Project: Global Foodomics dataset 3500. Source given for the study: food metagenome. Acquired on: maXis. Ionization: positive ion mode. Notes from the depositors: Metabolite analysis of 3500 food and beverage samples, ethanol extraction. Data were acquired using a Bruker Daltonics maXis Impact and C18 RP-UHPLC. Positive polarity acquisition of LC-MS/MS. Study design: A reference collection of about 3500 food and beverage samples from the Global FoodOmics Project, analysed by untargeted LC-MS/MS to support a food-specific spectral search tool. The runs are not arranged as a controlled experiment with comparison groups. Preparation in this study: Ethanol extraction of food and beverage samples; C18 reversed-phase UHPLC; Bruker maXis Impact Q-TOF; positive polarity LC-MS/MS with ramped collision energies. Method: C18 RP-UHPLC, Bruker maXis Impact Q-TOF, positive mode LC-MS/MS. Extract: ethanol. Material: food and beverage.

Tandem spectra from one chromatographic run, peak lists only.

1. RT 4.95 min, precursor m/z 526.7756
471.224=135
247.144=243
245.128=342
227.103=467
219.149=356
217.133=388
199.107=183
169.097=143
166.086=306
120.081=999

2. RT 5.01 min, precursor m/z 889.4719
397.243=68
315.174=180
314.171=999
302.171=239
284.160=173
217.118=265
215.139=87
201.123=332
187.144=227
173.128=689

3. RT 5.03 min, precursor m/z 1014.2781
526.269=53
488.251=56
395.229=57
342.186=184
341.182=999
296.161=40
245.130=51
244.129=279
187.144=76
120.081=55

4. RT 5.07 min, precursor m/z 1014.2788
526.269=53
488.249=51
395.229=43
342.184=161
341.182=999
245.131=53
244.128=263
215.139=38
187.143=76
120.081=60

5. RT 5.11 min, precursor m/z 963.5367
928.999=919
928.496=909
871.956=594
798.421=609
797.419=571
441.307=581
299.208=631
231.170=999
169.133=598
136.076=773

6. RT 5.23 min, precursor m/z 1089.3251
641.372=420
640.368=999
527.284=266
491.262=410
410.202=344
392.193=649
341.183=595
323.172=365
226.120=249
187.145=364

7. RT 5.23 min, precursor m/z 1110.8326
674.348=117
528.288=270
527.284=999
430.226=115
410.204=124
395.230=82
323.173=209
201.126=166
173.130=94
120.079=102

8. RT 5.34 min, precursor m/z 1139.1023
641.370=419
640.367=999
543.311=182
509.275=213
491.260=475
410.205=352
392.194=514
323.172=446
201.122=219
173.128=318

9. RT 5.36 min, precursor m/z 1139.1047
641.372=318
640.367=999
491.259=486
410.203=405
392.192=632
323.172=417
302.171=236
201.125=355
173.128=308
120.081=189

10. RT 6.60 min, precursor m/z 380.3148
380.317=999
361.312=42
321.164=46
280.259=68
265.134=141
248.126=34
247.122=63
229.112=51

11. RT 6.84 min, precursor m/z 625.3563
625.357=135
623.032=260
622.029=999
558.018=47
541.008=26
540.007=127
477.990=49
475.995=26
455.988=29
393.973=29

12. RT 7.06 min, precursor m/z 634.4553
353.200=151
335.193=232
221.135=121
177.110=255
175.094=126
134.092=132
133.086=999
131.077=113
89.061=307
